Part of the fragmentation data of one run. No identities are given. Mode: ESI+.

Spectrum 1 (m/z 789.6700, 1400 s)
strong (>30%): 183.9770
medium (5-30%): 184.9638 771.5947 185.9831
weak (<5%): 770.5920

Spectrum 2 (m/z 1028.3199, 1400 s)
strong (>30%): 237.0793
medium (5-30%): 238.0790 239.0756 223.0637
weak (<5%): 311.0973

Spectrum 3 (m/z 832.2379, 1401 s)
strong (>30%): 355.0699 221.0843 281.0511 299.0616 149.0448
medium (5-30%): 341.0176 415.0369 285.0096 359.0286 225.0429 239.0950 400.9844 266.9990 147.0655 344.9765 429.0885 207.0323 326.9657

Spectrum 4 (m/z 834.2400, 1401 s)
strong (>30%): 355.0699 357.0675 221.0843 281.0512 356.0704 149.0448 299.0615
medium (5-30%): 225.0429 341.0175 285.0096 239.0950 417.0354 283.0486 359.0285 415.0369 282.0516 300.0618 301.0587 222.0847 343.0158 147.0656 223.0809 342.0180 266.9991 361.0266 360.0288 416.0378 287.0067

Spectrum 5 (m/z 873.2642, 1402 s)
strong (>30%): 813.6367 814.5652 835.6940
medium (5-30%): 837.6097 855.6854 854.4891 776.4456 760.6145 786.9392 309.2262 755.9321 784.8672 426.8491 748.5749 838.6677 689.9801 810.8453 827.8522 710.5724 788.5994 830.4332 829.5000 812.6761 418.3627
weak (<5%): 299.2769

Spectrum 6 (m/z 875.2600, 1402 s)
strong (>30%): 692.4603 815.6240
medium (5-30%): 816.6964 835.5571 836.8467 642.7324 858.3452 856.8574 555.2577
weak (<5%): 694.3598

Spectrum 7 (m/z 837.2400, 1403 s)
strong (>30%): 653.6033 777.5963
medium (5-30%): 652.5989 146.9818 357.0674 358.0680 654.6085 149.0449 356.0710 221.0845
weak (<5%): 283.0479

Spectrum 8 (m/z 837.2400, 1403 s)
strong (>30%): 777.5658
medium (5-30%): 778.5175 357.0295 358.0311 356.0299 776.6491 359.0186 653.5660 355.0345

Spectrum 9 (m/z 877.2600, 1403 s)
strong (>30%): 694.5583 693.5699
medium (5-30%): 817.5076 641.4222 184.0372 816.2550 818.7686 859.5031 819.6564 835.8792 620.9454 828.4977 555.4850 528.7336 836.6676 577.5576 692.6480
weak (<5%): 826.7147 493.6526 565.4396

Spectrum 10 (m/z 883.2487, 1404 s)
strong (>30%): 823.5447 864.7894 865.8687 822.3563 464.4635 524.2136 835.8538
medium (5-30%): 795.8010 846.7936 852.5742 847.6004 837.7734 824.5577 855.9692 861.3146 853.4385 465.3110 748.3380 607.4820 836.9397 717.4946 840.5212 844.6044 184.1752 845.6360 698.8936 839.0054 787.8626

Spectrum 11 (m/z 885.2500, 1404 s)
strong (>30%): 826.5456 867.6495 766.4940 528.3425 587.2828
medium (5-30%): 866.7648 464.4312 825.5508 849.6612 824.6888 868.5314 827.7953 433.3823 736.6935 848.1793 853.4257 852.6147 797.3094 806.8212 875.6152 465.3651 836.4149 491.3173 615.6198 808.5621 702.4492
weak (<5%): 232.9962 812.0816

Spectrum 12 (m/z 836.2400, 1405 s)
strong (>30%): 652.6003 776.5927 357.0670 653.6033
medium (5-30%): 355.0696 149.0448 221.0842 356.0705 358.0676 281.0506 283.0483 777.5958 146.9817 223.0808 359.0638 301.0582 343.0157 282.0512 417.0336 222.0851 299.0608 225.0434 300.0624 361.0268 402.9818 239.0944 285.0099 287.0065

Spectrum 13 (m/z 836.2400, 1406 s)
strong (>30%): 776.5186 777.5330
medium (5-30%): 357.0067 356.0519 355.0675 358.0758 652.5860 359.0457
weak (<5%): 283.0253 281.0012 505.1225

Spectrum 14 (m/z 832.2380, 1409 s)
strong (>30%): 355.0699 281.0511 221.0844 299.0616 149.0448
medium (5-30%): 415.0369 341.0175 285.0096 359.0284 225.0429 239.0950 400.9846 266.9991 147.0655 344.9770 429.0878 326.9660 207.0327
weak (<5%): 167.0554

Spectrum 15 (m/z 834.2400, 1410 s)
strong (>30%): 355.0699 221.0843 357.0675 281.0511 149.0448 356.0703 299.0616
medium (5-30%): 225.0427 341.0173 239.0946 285.0099 283.0490 415.0365 359.0290 417.0330 282.0516 301.0589 223.0809 147.0656 300.0625 343.0151 361.0271 222.0861 416.0353 342.0180 402.9808 400.9857 207.0319

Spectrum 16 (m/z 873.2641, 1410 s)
strong (>30%): 813.4406 814.6468 855.4915 767.9880 755.6035
medium (5-30%): 267.1431 771.6238 560.9950 759.5685 811.8188 799.4348 815.4344 716.8610 394.3006 531.5949 632.3995 837.7810 835.6769 605.2647 743.2939 816.5907 692.5217 689.9225 778.8045 278.1618 720.2408 830.5285 773.5133

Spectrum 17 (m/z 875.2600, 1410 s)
strong (>30%): 692.6505 815.9849
medium (5-30%): 837.6516 750.4841 845.2697 857.4543 796.6859 656.4615 836.8293 755.5740 504.4883 569.2787 705.5333 742.8599 264.2625 690.7102
weak (<5%): 835.7270 550.3908 642.3887 785.9335 555.6800

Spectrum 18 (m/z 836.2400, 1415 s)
strong (>30%): 652.6001 776.5927
medium (5-30%): 653.6039 146.9816 777.5956 184.0730
weak (<5%): 357.0677

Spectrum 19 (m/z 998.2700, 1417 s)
strong (>30%): 237.0794
medium (5-30%): 238.0802 239.0757 163.0605 281.0505 149.0448 341.0161 355.0689 359.0294 221.0853 299.0625 223.0647
weak (<5%): 225.0418 207.0693 357.0672

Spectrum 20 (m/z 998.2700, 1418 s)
strong (>30%): 236.9607
medium (5-30%): 238.0600 965.0644 428.9984 238.9691 431.0045 311.0797 355.0439 280.9731 355.9718 505.0474 504.1186 430.0376 503.1000 938.7122 980.9824 356.9483 608.2071 281.9858 745.4849 371.0452 340.9698 682.6505 533.0960 373.1824 313.0968 609.1230
weak (<5%): 979.9207

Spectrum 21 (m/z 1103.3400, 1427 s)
strong (>30%): 237.0791 238.0795
medium (5-30%): 239.0755 223.0642 311.0974

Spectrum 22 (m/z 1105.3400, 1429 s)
strong (>30%): 237.0795 238.0799 239.0760
medium (5-30%): 240.0776 223.0639 163.0605
weak (<5%): 207.0691 311.0996

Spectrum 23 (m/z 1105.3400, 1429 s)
strong (>30%): 1056.0201

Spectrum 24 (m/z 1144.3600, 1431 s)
strong (>30%): 823.7065 824.9232
medium (5-30%): 884.2061 908.6149 808.8141 696.5224 1001.4860 499.4639 765.6265 991.5418 1085.8010 1126.9813 1109.7279 640.5328 764.6230 985.4701 1021.8107 1093.7283 791.7527 751.4297 929.7065
weak (<5%): 1009.8756

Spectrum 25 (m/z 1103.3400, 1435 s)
strong (>30%): 237.0794 238.0801
medium (5-30%): 239.0763 223.0634
weak (<5%): 163.0600

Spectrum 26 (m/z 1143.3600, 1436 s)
strong (>30%): 823.6604 1125.7814 858.6467 1081.0365 489.3349 1107.8578 1105.0208 876.6992 574.4622 808.6990
medium (5-30%): 1082.8334 764.7635 817.6979 942.1964 790.3594 1084.8463 1077.8286 640.5524 508.4442 843.6929 765.7668 907.4140 809.7711 1096.9717 750.7379 780.5952 865.8648 1105.6292

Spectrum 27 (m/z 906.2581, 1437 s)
strong (>30%): 355.0702 341.0178 221.0845 359.0287 281.0514 149.0449 225.0430 299.0619 429.0888
medium (5-30%): 285.0099 239.0952 400.9848 415.0371 266.9991 147.0657 207.0324 344.9771 184.0733 418.9960 475.0038 295.1031
weak (<5%): 326.9663 167.0558

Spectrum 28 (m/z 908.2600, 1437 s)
strong (>30%): 355.0699 221.0844 341.0175 149.0448 281.0511 359.0287 357.0674 225.0428 356.0703 343.0156 299.0617 342.0181 285.0097 361.0260 239.0950
medium (5-30%): 360.0287 429.0889 431.0868 147.0655 282.0510 283.0484 222.0850 223.0807 266.9990 415.0364 207.0322 300.0620 301.0588

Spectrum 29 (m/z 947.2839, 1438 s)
strong (>30%): 929.8015 928.6957 807.7000 941.5177 888.3730 645.6806 886.7981 757.6049 442.3964 374.7580 575.5135 910.8334 339.2623 909.6285 572.2734
medium (5-30%): 938.2264 903.4644 649.5958 576.4736 817.6599 930.6417 883.5482 467.2612 574.5460 853.7783 548.4980 899.6838 685.1126

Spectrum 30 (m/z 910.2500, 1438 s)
strong (>30%): 221.0844 357.0672 343.0156 355.0699 149.0447 341.0173 225.0430 356.0698 361.0254 281.0509 223.0805 342.0182 222.0849 283.0481 358.0681 282.0516 359.0310 239.0949 431.0870
medium (5-30%): 299.0617 360.0284 301.0588 285.0088 344.0157 287.0058 402.9821 147.0656 227.0392

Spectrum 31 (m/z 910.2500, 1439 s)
strong (>30%): 431.0662 357.0699 430.0616 432.0637 433.0515 429.0587
medium (5-30%): 355.0773 356.0657 343.0162 341.0528 358.0988 342.0571 359.0143 281.0966 283.0477 343.9728 345.0886 327.0568 505.2166 268.9896 282.0688
weak (<5%): 221.0316 285.0822 266.9900 267.9911

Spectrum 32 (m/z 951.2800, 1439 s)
strong (>30%): 891.6878 866.1844 548.3728 941.1260 890.5994
medium (5-30%): 914.1151 349.2765 329.1026 838.5972 827.1750 292.2960 756.6292 892.5583 669.6379 371.2131 906.7570 910.6819 933.7515 932.6077 356.9526 769.6804 836.3329 862.1480 918.7981 401.4496 681.5873 866.7889 391.0769

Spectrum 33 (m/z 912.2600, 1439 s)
strong (>30%): 357.0675 343.0151 221.0846 149.0448 358.0676 223.0807 361.0260 359.0632 344.0154 345.0127 283.0486 356.0701 222.0850 301.0597 151.0416 225.0425 363.0241 362.0264 355.0685
medium (5-30%): 342.0174 360.0304 341.0183 287.0068 281.0506 284.0492 431.0848 433.0836 227.0397

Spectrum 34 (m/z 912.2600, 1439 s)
strong (>30%): 431.0164 432.9943 432.0017 357.0052 430.0530 357.9883 358.9918 434.0009
medium (5-30%): 342.9437 356.0188 429.0345 355.0121 343.9619 344.9567 434.9581 341.9558 283.0021 895.0172 360.0018 360.9445 268.9380 340.9706 893.9728 284.0020 507.0449 281.9733 280.9897 284.9723

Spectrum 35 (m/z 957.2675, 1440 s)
strong (>30%): 264.2685
medium (5-30%): 282.2792 252.2683 265.2719 632.6341 616.6393

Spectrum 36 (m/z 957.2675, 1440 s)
strong (>30%): 632.5906 614.5659 264.2094 615.5906 633.5969
medium (5-30%): 616.6027 617.6281 265.2482 602.5725 794.6043
weak (<5%): 368.3278

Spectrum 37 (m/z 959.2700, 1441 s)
strong (>30%): 633.6982 616.6794 634.6151 615.6743 874.6516 264.2978 265.2711 614.6036 940.6307 632.7286
medium (5-30%): 941.8751 899.7153 876.7319 823.6915 900.7867 941.2408 826.7813 795.5697 603.4782 912.5656 825.8027 617.6591 755.4957 901.6217 601.6376 828.6537 868.4862 856.4144

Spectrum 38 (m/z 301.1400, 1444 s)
strong (>30%): 240.1717 241.0307 283.1721
medium (5-30%): 245.1400 259.2016 171.0092 284.3076 99.1287 265.3048 168.1700 96.9451 123.1039 229.1330 252.1080 252.9637 206.1868 187.0233 157.1581 227.0251 161.1261
weak (<5%): 132.8632

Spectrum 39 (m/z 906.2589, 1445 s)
strong (>30%): 355.0699 341.0175 221.0843 359.0286 281.0511 149.0449 225.0427 429.0882 299.0614
medium (5-30%): 285.0096 239.0950 415.0365 400.9843 266.9992 147.0653 207.0325 418.9948 326.9665 344.9759
weak (<5%): 475.0004 167.0549 489.0534

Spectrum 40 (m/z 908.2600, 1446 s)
strong (>30%): 355.0695 221.0840 341.0174 149.0446 281.0511 359.0283 357.0673 225.0425 343.0154 299.0621 342.0179 356.0707
medium (5-30%): 285.0093 239.0947 361.0266 360.0284 429.0895 431.0843 147.0656 282.0515 207.0317 223.0823 430.0891 415.0375 222.0853 400.9854 283.0489 266.9988

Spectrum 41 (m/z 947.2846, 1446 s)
strong (>30%): 929.8846 930.6405 928.7593
medium (5-30%): 888.6014 900.9645 867.4830 662.5938 868.8418 606.3359 887.6995 814.7733 641.4968 645.4457 912.0328 585.5107 709.8190 752.8570 851.9373 899.4933 913.2886 901.7109 599.6924 889.7950 805.9452 650.7125 252.7698 337.6778
weak (<5%): 913.9451

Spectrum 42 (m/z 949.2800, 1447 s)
strong (>30%): 864.7338 931.4881 890.4712 863.6277
medium (5-30%): 889.4254 932.7659 911.6750 517.5282 612.3293 838.5894 867.8771 367.1772 647.7803 259.2744 902.4277 639.2725 839.7696 818.7956 360.3431 531.3147 644.6063 556.5627
weak (<5%): 920.5317

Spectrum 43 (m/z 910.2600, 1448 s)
strong (>30%): 221.0840 357.0674 343.0146 361.0263 281.0513 149.0450 341.0167 355.0705 356.0710 225.0428 283.0478 342.0178 359.0304 222.0846 223.0810 360.0279 282.0527 285.0086 344.0161 299.0606
medium (5-30%): 431.0850 227.0403 301.0605 417.0302 239.0945 147.0654 358.0660 241.0916

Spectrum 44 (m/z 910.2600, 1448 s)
strong (>30%): 431.0340 357.0378 428.9805 430.0065 433.1144 432.1078 355.0964
medium (5-30%): 343.1120 356.0287 358.0346 341.1419 341.9781 359.0856 282.0456 283.0567 281.1095 345.0804 324.9880 344.0866 269.0542 881.6223 506.2570 893.1022 505.3965
weak (<5%): 266.9916 370.6956 285.1942

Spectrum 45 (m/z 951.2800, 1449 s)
strong (>30%): 933.9610 911.7389 625.8928 632.6282 914.6262
medium (5-30%): 634.8506 801.6926 857.6251 311.1990 860.6818 767.6777 572.3126 862.9312 651.4836 932.7576 845.7104 794.4500 548.4299 306.0272 401.3251 899.9285 891.5005 362.3111 782.9615 624.5331 837.7263 924.7703 916.5122

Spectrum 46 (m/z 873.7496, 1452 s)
strong (>30%): 855.4745 690.3934 595.2073 837.7985
medium (5-30%): 815.4728 594.2452 814.5669 844.1970 827.7557 615.3417 813.5989 635.2711 535.1435 309.1578 838.7399 856.2906 593.1528 533.3533 828.9730 731.6013 725.7882 540.2919 769.8217 557.9897 632.6714 590.1272 268.0655 683.5808

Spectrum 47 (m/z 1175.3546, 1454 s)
strong (>30%): 237.0794
medium (5-30%): 238.0799 239.0762 223.0637 311.0971

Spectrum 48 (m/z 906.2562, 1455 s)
strong (>30%): 184.0734 355.0701 341.0178 221.0845 359.0288 281.0514
medium (5-30%): 149.0449 225.0431 299.0619 429.0888 285.0098 415.0371 239.0951 400.9854 185.0771 207.0323 266.9990 147.0655 344.9764
weak (<5%): 124.9997

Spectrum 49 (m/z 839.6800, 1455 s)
strong (>30%): 780.6146 656.6225
medium (5-30%): 839.6897 655.6193 779.6119 654.6152 146.9818

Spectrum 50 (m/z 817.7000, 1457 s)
strong (>30%): 184.0319
medium (5-30%): 799.6378 185.0152 186.1008

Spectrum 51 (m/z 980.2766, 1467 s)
strong (>30%): 281.0512 341.0177 221.0845 355.0702 149.0448 359.0287 299.0618 225.0431 415.0373 285.0098
medium (5-30%): 239.0952 147.0657 429.0886 400.9849 207.0325 344.9764 266.9990 326.9661 475.0033 167.0556 418.9949 295.1035
weak (<5%): 324.9865 209.0114

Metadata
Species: Homo sapiens
Acquired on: LTQ Velos ETD
Preparation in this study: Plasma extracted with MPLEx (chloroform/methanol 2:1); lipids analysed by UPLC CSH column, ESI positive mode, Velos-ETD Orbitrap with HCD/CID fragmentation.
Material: blood plasma
Method: LC-MS/MS lipidomics, positive mode
Clinical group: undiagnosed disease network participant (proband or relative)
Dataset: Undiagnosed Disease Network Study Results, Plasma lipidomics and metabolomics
